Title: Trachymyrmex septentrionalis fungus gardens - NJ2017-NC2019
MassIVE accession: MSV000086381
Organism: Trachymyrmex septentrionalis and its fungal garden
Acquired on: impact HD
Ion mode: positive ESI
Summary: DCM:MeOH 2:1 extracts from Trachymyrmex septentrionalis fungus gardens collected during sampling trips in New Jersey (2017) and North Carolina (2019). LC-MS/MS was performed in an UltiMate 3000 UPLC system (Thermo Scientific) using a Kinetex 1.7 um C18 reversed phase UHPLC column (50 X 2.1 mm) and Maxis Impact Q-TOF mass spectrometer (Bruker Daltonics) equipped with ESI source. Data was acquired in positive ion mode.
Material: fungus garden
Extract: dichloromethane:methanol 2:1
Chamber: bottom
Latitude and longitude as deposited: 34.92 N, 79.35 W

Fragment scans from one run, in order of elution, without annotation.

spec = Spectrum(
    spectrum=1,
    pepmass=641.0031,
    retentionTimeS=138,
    mzs=[602.023],
    intensities=[1.000]
)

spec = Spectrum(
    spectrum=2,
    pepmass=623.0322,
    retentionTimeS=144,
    mzs=[287.934,289.930,290.913,291.925,331.942,351.951,353.946,373.956,393.963,413.970,415.966,455.982,457.978,475.989,477.985,478.980,540.003,541.006,558.016,559.016,623.031],
    intensities=[0.039,0.063,0.039,0.038,0.117,0.067,0.043,0.037,0.198,0.122,0.123,0.166,0.056,0.197,0.348,0.037,0.860,0.096,0.305,0.039,1.000]
)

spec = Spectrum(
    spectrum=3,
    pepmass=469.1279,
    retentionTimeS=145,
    mzs=[227.107,409.103,469.127],
    intensities=[0.046,0.054,1.000]
)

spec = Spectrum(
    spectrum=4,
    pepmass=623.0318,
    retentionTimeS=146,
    mzs=[269.921,287.933,289.929,290.913,291.926,331.943,351.951,353.946,373.957,393.963,395.962,413.970,415.966,455.982,457.979,475.990,477.985,540.004,541.006,558.016,559.019,623.032],
    intensities=[0.050,0.042,0.069,0.039,0.045,0.109,0.069,0.039,0.047,0.203,0.046,0.142,0.124,0.191,0.052,0.213,0.399,0.921,0.098,0.289,0.041,1.000]
)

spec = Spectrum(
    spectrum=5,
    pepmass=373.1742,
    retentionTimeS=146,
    mzs=[140.039,193.097,201.017,203.031,205.039,371.156,373.173],
    intensities=[0.054,0.105,0.174,0.374,0.054,0.248,1.000]
)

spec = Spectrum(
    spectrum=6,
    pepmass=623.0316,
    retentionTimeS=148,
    mzs=[289.930,331.943,351.951,353.946,373.956,393.964,413.970,415.965,455.982,457.976,475.990,477.985,540.004,541.006,558.015,623.032],
    intensities=[0.063,0.119,0.078,0.048,0.045,0.211,0.138,0.112,0.174,0.057,0.212,0.338,0.903,0.111,0.301,1.000]
)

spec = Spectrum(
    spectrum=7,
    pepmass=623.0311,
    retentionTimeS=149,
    mzs=[269.922,287.934,289.929,291.925,329.948,331.942,351.950,353.946,373.956,393.963,395.958,413.969,415.966,455.982,457.978,475.989,477.984,540.004,541.007,558.015,623.032],
    intensities=[0.044,0.041,0.057,0.040,0.037,0.113,0.080,0.042,0.038,0.211,0.040,0.144,0.136,0.179,0.054,0.213,0.357,0.888,0.106,0.276,1.000]
)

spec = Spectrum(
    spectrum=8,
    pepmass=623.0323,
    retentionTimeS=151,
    mzs=[269.921,289.928,290.914,329.949,331.942,333.937,351.951,373.956,393.962,395.958,413.970,415.966,455.983,457.978,475.989,477.985,540.004,541.006,558.015,623.032],
    intensities=[0.041,0.062,0.044,0.037,0.094,0.037,0.091,0.041,0.200,0.046,0.126,0.124,0.188,0.058,0.204,0.335,0.855,0.101,0.287,1.000]
)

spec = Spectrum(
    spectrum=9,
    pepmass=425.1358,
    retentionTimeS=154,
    mzs=[150.052,151.056,295.098,425.134],
    intensities=[1.000,0.079,0.128,0.989]
)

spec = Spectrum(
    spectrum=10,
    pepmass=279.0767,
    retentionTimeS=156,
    mzs=[92.015,95.026,108.012,122.042,124.057,125.060,155.986,186.011,204.023,213.095,279.077],
    intensities=[0.207,0.055,0.624,0.084,1.000,0.059,0.459,0.245,0.500,0.170,0.108]
)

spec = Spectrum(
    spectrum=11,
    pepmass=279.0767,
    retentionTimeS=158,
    mzs=[92.015,108.012,122.041,124.057,125.060,155.986,186.011,204.023,213.093,279.076],
    intensities=[0.283,0.624,0.119,1.000,0.072,0.416,0.283,0.590,0.204,0.146]
)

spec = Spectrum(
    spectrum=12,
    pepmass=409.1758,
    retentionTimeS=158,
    mzs=[123.051,125.028,140.042,158.972,185.021,203.033,229.099,275.146,303.072,323.104,407.179,409.176],
    intensities=[0.014,0.012,0.013,0.017,0.017,0.042,0.020,0.039,0.012,0.015,0.016,1.000]
)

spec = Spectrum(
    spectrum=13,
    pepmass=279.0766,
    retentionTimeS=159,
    mzs=[92.015,95.026,105.001,108.012,109.017,110.027,122.042,123.049,124.057,155.985,156.988,186.009,204.024,206.020,213.094,279.075],
    intensities=[0.240,0.075,0.149,0.681,0.044,0.044,0.071,0.040,1.000,0.351,0.041,0.241,0.405,0.043,0.247,0.121]
)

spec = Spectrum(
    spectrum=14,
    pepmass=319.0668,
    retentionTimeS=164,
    mzs=[91.021,105.001,119.054,123.017,142.975,179.004,197.020,208.114,209.014,229.036,231.002,301.054,319.067],
    intensities=[0.030,0.144,0.035,0.033,0.035,0.036,0.062,0.036,0.047,0.031,0.032,0.101,1.000]
)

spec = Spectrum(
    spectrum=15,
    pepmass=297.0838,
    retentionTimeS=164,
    mzs=[79.017,83.013,105.001,106.004,111.012,123.014,129.026,139.012],
    intensities=[0.051,0.087,1.000,0.071,0.193,0.168,0.059,0.088]
)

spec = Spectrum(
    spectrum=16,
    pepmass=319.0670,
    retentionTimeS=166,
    mzs=[77.001,84.923,105.001,123.016,142.976,155.045,156.954,160.989,166.972,170.974,179.006,184.990,196.990,197.022,215.001,232.001,273.051,301.054,319.067],
    intensities=[0.025,0.025,0.115,0.030,0.060,0.044,0.023,0.040,0.020,0.037,0.053,0.032,0.021,0.035,0.065,0.034,0.019,0.120,1.000]
)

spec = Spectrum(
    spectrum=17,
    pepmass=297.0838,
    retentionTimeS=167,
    mzs=[83.013,92.999,93.038,95.014,105.001,106.005,111.012,123.013,129.024,139.012,215.118,281.127,295.098,295.137],
    intensities=[0.206,0.086,0.048,0.081,1.000,0.125,0.206,0.063,0.062,0.163,0.044,0.049,0.061,0.050]
)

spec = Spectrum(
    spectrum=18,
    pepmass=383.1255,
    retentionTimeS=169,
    mzs=[84.992,91.021,105.003,123.049,128.035,129.041,130.044,133.035,145.032,147.054,157.039,175.052,185.037,186.042,203.049,204.051,205.054,219.051,221.063,347.186,381.174],
    intensities=[0.081,0.086,0.059,0.073,0.063,0.574,0.097,0.072,0.050,0.509,0.352,0.212,0.888,0.119,1.000,0.070,0.050,0.055,0.113,0.049,0.113]
)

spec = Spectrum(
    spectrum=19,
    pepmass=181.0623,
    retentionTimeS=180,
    mzs=[77.001,79.018,91.993,125.031,133.036,135.016,135.051,136.019,158.945,176.957],
    intensities=[0.058,0.096,0.109,0.085,0.042,1.000,0.051,0.103,0.047,0.066]
)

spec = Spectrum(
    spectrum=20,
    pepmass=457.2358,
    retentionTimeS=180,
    mzs=[140.041,201.022,203.032,275.145,277.163,278.165,279.181,295.177,385.174,386.177,455.216,457.235],
    intensities=[0.024,0.014,0.056,0.011,0.080,0.027,0.042,0.038,0.049,0.012,0.229,1.000]
)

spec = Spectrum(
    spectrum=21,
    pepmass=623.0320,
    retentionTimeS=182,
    mzs=[125.962,269.922,289.930,290.916,291.925,329.948,331.943,351.949,353.944,393.963,395.958,413.970,415.966,455.982,457.979,475.989,477.985,540.004,541.006,558.014,623.031],
    intensities=[0.041,0.039,0.078,0.043,0.039,0.041,0.118,0.072,0.048,0.189,0.038,0.130,0.134,0.186,0.055,0.220,0.353,0.945,0.095,0.286,1.000]
)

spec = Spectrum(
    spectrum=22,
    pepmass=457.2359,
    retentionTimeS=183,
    mzs=[98.943,99.017,159.039,191.080,247.116,275.147,277.161,278.166,279.180,295.173,307.113,324.014,325.019,385.171,393.178,455.220,457.236],
    intensities=[0.018,0.016,0.014,0.015,0.018,0.023,0.207,0.034,0.076,0.035,0.020,0.062,0.100,0.054,0.015,0.226,1.000]
)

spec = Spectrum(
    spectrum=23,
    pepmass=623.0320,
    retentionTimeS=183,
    mzs=[125.962,269.923,287.934,289.930,291.923,329.948,331.942,333.939,351.950,353.948,393.962,395.960,413.969,415.965,455.982,457.979,475.989,477.985,540.004,541.006,558.014,623.032],
    intensities=[0.044,0.039,0.044,0.065,0.043,0.049,0.140,0.053,0.069,0.055,0.262,0.042,0.145,0.137,0.210,0.066,0.227,0.376,0.925,0.107,0.332,1.000]
)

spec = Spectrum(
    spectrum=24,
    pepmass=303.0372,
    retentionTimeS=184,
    mzs=[108.997,136.996,149.071,152.992,163.016,164.994,183.014,187.021,195.010,201.032,219.045,229.033,247.043,257.028,258.038,274.032,285.024,303.037],
    intensities=[0.019,0.078,0.016,0.126,0.032,0.032,0.023,0.026,0.015,0.050,0.014,0.117,0.034,0.075,0.022,0.046,0.041,1.000]
)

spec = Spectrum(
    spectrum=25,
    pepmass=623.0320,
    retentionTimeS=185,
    mzs=[269.921,287.933,289.930,291.926,329.948,331.943,349.954,351.951,353.947,393.963,395.958,413.971,415.965,455.982,457.978,475.991,477.986,478.984,540.004,541.007,558.015,623.032],
    intensities=[0.044,0.036,0.069,0.043,0.041,0.116,0.036,0.094,0.054,0.205,0.047,0.125,0.113,0.172,0.065,0.218,0.335,0.039,0.877,0.101,0.295,1.000]
)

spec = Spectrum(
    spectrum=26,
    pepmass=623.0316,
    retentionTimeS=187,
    mzs=[269.921,289.930,290.914,329.946,331.943,333.938,351.949,393.963,395.958,413.969,415.965,455.982,457.979,475.990,477.985,478.983,540.004,541.006,558.015,623.032],
    intensities=[0.044,0.067,0.044,0.041,0.117,0.038,0.083,0.206,0.039,0.133,0.156,0.192,0.061,0.220,0.354,0.042,0.951,0.096,0.319,1.000]
)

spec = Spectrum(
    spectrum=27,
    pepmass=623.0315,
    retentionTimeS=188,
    mzs=[269.921,287.935,289.930,290.914,291.924,331.943,351.951,353.946,393.963,413.972,415.966,455.982,457.978,475.990,477.984,478.984,540.004,541.006,558.015,623.032],
    intensities=[0.037,0.037,0.070,0.044,0.039,0.120,0.076,0.041,0.195,0.112,0.121,0.165,0.058,0.168,0.353,0.047,0.854,0.095,0.308,1.000]
)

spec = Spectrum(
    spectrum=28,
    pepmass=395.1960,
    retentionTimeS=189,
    mzs=[393.179,395.195],
    intensities=[0.135,1.000]
)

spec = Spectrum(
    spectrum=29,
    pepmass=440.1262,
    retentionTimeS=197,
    mzs=[105.034,107.053,140.040,149.072,151.012,201.016,203.031,259.153,261.167,262.170,269.021,277.164,278.166,349.123,363.169,369.179,437.207,440.126],
    intensities=[0.027,0.032,0.026,0.026,0.026,0.108,0.103,0.140,0.625,0.105,0.030,0.125,0.033,0.045,0.029,0.045,0.086,1.000]
)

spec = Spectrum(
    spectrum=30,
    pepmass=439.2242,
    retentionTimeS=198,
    mzs=[112.991,127.007,169.025,186.029,201.017,203.032,259.152,260.155,261.168,262.172,273.079,277.162,278.169,369.180,370.183,437.207,437.247,439.224],
    intensities=[0.005,0.005,0.009,0.011,0.008,0.030,0.043,0.007,0.024,0.007,0.007,0.046,0.006,0.102,0.023,0.013,0.007,1.000]
)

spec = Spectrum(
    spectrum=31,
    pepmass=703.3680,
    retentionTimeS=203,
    mzs=[119.856,377.176,541.312,542.311,543.318,544.326,583.157,644.010,703.372],
    intensities=[0.043,0.043,0.432,0.141,0.054,0.053,0.059,0.239,1.000]
)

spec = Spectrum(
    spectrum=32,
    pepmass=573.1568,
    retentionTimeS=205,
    mzs=[307.066,363.096,451.116,452.119,453.121,573.156],
    intensities=[0.069,0.070,1.000,0.227,0.040,0.351]
)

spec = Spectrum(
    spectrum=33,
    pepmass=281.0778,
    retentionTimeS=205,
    mzs=[105.001,223.068,224.071,235.069,237.084,281.078],
    intensities=[0.045,1.000,0.146,0.242,0.043,0.515]
)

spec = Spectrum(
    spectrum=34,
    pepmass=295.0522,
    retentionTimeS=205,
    mzs=[98.942,105.001,106.004,127.010,158.971,170.972,176.983,178.977,182.975,184.987,196.991,200.987,207.002,211.009,215.007,218.999,229.020,237.010,239.065,253.022,279.023,293.123],
    intensities=[0.202,1.000,0.106,0.113,0.196,0.195,0.091,0.122,0.135,0.110,0.090,0.233,0.114,0.114,0.118,0.196,0.092,0.225,0.235,0.117,0.094,0.168]
)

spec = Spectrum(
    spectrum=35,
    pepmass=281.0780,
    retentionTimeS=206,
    mzs=[105.001,223.068,224.071,235.069,237.084,281.078],
    intensities=[0.043,1.000,0.139,0.238,0.043,0.444]
)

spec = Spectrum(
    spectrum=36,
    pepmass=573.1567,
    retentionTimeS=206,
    mzs=[307.065,363.098,451.115,452.118,573.155],
    intensities=[0.058,0.049,1.000,0.187,0.260]
)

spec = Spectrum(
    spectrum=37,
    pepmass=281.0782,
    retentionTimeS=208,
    mzs=[118.035,205.058,207.071,223.067,224.071,235.068,236.075,281.077],
    intensities=[0.056,0.050,0.041,1.000,0.183,0.226,0.043,0.437]
)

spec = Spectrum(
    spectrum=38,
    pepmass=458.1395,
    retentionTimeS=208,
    mzs=[105.001,106.005,123.013,134.032,139.011,162.030,279.071],
    intensities=[1.000,0.138,0.053,0.194,0.057,0.186,0.050]
)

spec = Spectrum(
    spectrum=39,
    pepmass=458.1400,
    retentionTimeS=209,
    mzs=[95.015,105.001,106.004,134.031,162.031,180.043,279.074],
    intensities=[0.050,1.000,0.077,0.206,0.138,0.043,0.050]
)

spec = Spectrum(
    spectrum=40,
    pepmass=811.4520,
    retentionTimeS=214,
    mzs=[439.313,451.316,469.327,470.330,487.338,488.340,489.339],
    intensities=[0.045,0.100,0.279,0.076,1.000,0.278,0.050]
)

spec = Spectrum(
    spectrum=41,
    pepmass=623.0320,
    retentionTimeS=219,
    mzs=[269.923,287.932,289.929,290.916,331.943,349.952,351.949,353.945,373.956,393.963,413.971,415.966,455.983,457.979,475.989,477.986,478.980,540.004,541.008,558.015,559.018,623.032],
    intensities=[0.038,0.037,0.063,0.039,0.117,0.040,0.083,0.044,0.043,0.221,0.135,0.116,0.173,0.055,0.202,0.392,0.038,0.867,0.092,0.306,0.036,1.000]
)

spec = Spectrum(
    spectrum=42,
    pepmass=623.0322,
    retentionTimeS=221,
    mzs=[269.922,287.934,289.931,290.914,329.947,331.943,351.951,353.946,373.956,393.963,395.958,413.970,415.967,455.983,457.978,475.990,477.986,478.988,540.004,541.007,558.015,623.032],
    intensities=[0.038,0.047,0.083,0.039,0.042,0.111,0.092,0.040,0.046,0.227,0.040,0.143,0.111,0.194,0.058,0.213,0.343,0.038,0.952,0.106,0.283,1.000]
)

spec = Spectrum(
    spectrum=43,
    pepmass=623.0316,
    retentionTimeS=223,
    mzs=[269.922,287.934,289.930,290.914,291.928,329.946,331.943,351.950,353.947,393.963,413.971,415.966,455.982,457.979,475.989,477.985,540.004,541.006,558.015,623.032],
    intensities=[0.046,0.039,0.056,0.040,0.040,0.039,0.126,0.100,0.047,0.216,0.132,0.130,0.177,0.063,0.232,0.350,0.898,0.097,0.305,1.000]
)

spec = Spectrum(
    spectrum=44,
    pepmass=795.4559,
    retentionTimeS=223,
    mzs=[407.324,435.319,453.331,454.335,455.337,471.344,472.345],
    intensities=[0.056,0.047,1.000,0.332,0.057,0.110,0.040]
)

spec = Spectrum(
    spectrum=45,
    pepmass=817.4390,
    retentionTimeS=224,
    mzs=[133.075,453.330,454.335,474.271,655.381,656.388,817.438],
    intensities=[0.019,0.019,0.030,0.029,0.128,0.037,1.000]
)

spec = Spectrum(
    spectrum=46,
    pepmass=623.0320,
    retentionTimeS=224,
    mzs=[269.921,287.934,289.930,290.913,329.948,331.943,333.937,351.951,353.948,373.954,393.963,413.971,415.967,455.982,457.977,475.988,477.986,478.984,540.004,541.007,558.015,623.032],
    intensities=[0.041,0.046,0.069,0.044,0.040,0.104,0.042,0.093,0.044,0.041,0.211,0.126,0.123,0.206,0.056,0.198,0.368,0.039,0.923,0.114,0.308,1.000]
)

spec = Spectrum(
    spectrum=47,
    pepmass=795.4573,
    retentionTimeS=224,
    mzs=[407.323,435.319,453.331,454.334,455.336,471.342,472.347,615.387],
    intensities=[0.058,0.050,1.000,0.330,0.065,0.138,0.058,0.057]
)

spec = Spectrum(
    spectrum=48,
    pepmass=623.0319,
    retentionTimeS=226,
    mzs=[125.962,287.935,289.929,290.914,291.925,311.935,331.943,333.938,351.950,353.946,373.955,393.963,413.971,415.966,455.982,457.979,475.990,477.985,540.004,541.007,558.015,623.032],
    intensities=[0.036,0.039,0.058,0.039,0.041,0.036,0.106,0.037,0.083,0.037,0.045,0.198,0.124,0.127,0.161,0.047,0.200,0.353,0.849,0.094,0.282,1.000]
)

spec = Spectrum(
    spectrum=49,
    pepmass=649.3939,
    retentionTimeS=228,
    mzs=[173.106,175.122,189.141,209.101,217.137,233.134,261.134,405.312,406.304,423.314,439.322,441.331,451.316,452.311,469.331,470.328,485.323,487.338,488.341,489.346],
    intensities=[0.042,0.060,0.078,0.051,0.045,0.051,0.046,0.108,0.052,0.047,0.084,0.094,0.234,0.042,0.261,0.113,0.063,1.000,0.420,0.073]
)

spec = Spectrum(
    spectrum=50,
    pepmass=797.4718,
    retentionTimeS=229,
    mzs=[145.024,163.035,177.140,187.126,189.141,191.157,203.158,205.138,206.142,207.154,221.170,247.154,249.168,261.168,313.241,391.329,409.340,410.344,427.349,437.334,438.338,455.346],
    intensities=[0.144,0.109,0.099,0.095,0.402,0.085,0.420,1.000,0.190,0.300,0.096,0.148,0.212,0.108,0.156,0.100,0.949,0.312,0.160,0.463,0.233,0.195]
)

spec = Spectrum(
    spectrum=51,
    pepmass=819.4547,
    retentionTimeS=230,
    mzs=[105.001,279.077,453.298,657.398,658.398,817.462,819.454],
    intensities=[0.017,0.018,0.021,0.065,0.043,0.020,1.000]
)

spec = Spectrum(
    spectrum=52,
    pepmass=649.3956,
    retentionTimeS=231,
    mzs=[405.310,439.315,451.315,469.327,470.328,485.321,487.338,488.340,489.344],
    intensities=[0.041,0.059,0.127,0.312,0.098,0.063,1.000,0.413,0.089]
)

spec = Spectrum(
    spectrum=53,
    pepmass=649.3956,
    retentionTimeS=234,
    mzs=[251.148,441.331,451.314,469.322,485.324,487.338,488.341,489.345],
    intensities=[0.044,0.045,0.095,0.081,0.123,1.000,0.331,0.069]
)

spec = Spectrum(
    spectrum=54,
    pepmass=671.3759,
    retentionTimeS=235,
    mzs=[105.002,107.054,136.905,255.113,345.183,507.312,509.316,510.318,527.330,561.252,627.303,669.361,671.379],
    intensities=[0.043,0.044,0.037,0.041,0.044,0.073,0.304,0.084,0.051,0.039,0.044,0.220,1.000]
)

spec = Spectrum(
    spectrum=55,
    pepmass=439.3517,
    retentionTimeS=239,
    mzs=[95.051,107.052,109.069,119.055,121.071,123.086,133.072,135.088,145.075,147.091,149.105,153.065,159.091,163.125,175.127,187.124,189.142,191.158,201.141,203.159,205.175,215.159],
    intensities=[0.168,0.237,0.168,0.344,0.268,0.123,0.191,0.217,0.140,0.297,0.288,0.128,0.140,0.145,0.153,0.132,0.486,0.661,0.196,1.000,0.237,0.120]
)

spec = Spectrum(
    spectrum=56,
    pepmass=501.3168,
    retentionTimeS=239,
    mzs=[105.038,145.074,147.090,159.091,163.122,173.110,175.124,187.127,189.141,199.123,201.144,205.141,219.120,233.138,347.176,421.305,437.296,439.309,455.310,467.310,499.298,501.319],
    intensities=[0.094,0.070,0.105,0.121,0.072,0.120,0.138,0.072,0.130,0.087,0.122,0.155,0.082,0.094,0.117,0.071,0.071,0.071,0.136,0.077,0.107,1.000]
)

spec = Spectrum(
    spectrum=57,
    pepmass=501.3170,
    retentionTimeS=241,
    mzs=[105.000,119.054,121.072,133.073,135.088,147.090,159.092,171.093,173.109,175.123,187.126,189.142,205.140,219.117,233.136,235.152,247.117,399.205,455.311,499.267,499.301,501.316],
    intensities=[0.118,0.124,0.123,0.134,0.197,0.151,0.178,0.146,0.183,0.165,0.125,0.268,0.161,0.157,0.135,0.129,0.140,0.119,0.176,0.123,0.190,1.000]
)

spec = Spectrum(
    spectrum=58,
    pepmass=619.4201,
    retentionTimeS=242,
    mzs=[163.123,189.142,191.158,192.161,203.159,204.162,205.174,217.175,249.168,331.943,351.952,393.963,413.971,415.965,439.352,440.355,455.982,475.989,477.985,540.004,541.006,558.015],
    intensities=[0.078,0.146,0.864,0.111,0.533,0.092,0.167,0.060,0.258,0.119,0.080,0.213,0.129,0.133,0.231,0.091,0.193,0.205,0.376,1.000,0.079,0.338]
)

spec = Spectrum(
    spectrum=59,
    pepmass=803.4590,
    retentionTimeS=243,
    mzs=[96.994,108.997,147.091,185.020,189.142,191.158,440.352,597.411,622.032,641.402,642.411,643.408,657.372,682.439,801.469,803.460],
    intensities=[0.005,0.005,0.006,0.036,0.006,0.012,0.006,0.006,0.006,0.129,0.053,0.013,0.006,0.006,0.008,1.000]
)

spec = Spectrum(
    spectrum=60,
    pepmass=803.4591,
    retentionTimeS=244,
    mzs=[185.022,187.126,247.158,417.214,641.400,642.405,801.473,803.461],
    intensities=[0.064,0.050,0.044,0.041,0.136,0.065,0.039,1.000]
)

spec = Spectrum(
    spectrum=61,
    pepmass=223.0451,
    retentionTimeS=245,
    mzs=[150.999,169.011,188.962,190.979,191.979,207.012,208.013,208.992,209.993,210.987,212.984,214.964],
    intensities=[0.089,0.117,0.056,0.808,0.146,1.000,0.138,0.816,0.193,0.090,0.071,0.055]
)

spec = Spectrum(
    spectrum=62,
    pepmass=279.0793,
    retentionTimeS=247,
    mzs=[173.027,201.025,202.028,219.038,220.041,279.079],
    intensities=[0.124,1.000,0.155,0.759,0.090,0.958]
)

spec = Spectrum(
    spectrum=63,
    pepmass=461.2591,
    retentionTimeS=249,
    mzs=[173.050,367.230,379.231,380.234,397.241,398.247,407.226,425.239,426.243,443.248,444.252,445.255,459.194,461.257],
    intensities=[0.048,0.052,0.509,0.137,0.193,0.062,0.082,0.444,0.155,1.000,0.310,0.063,0.146,0.102]
)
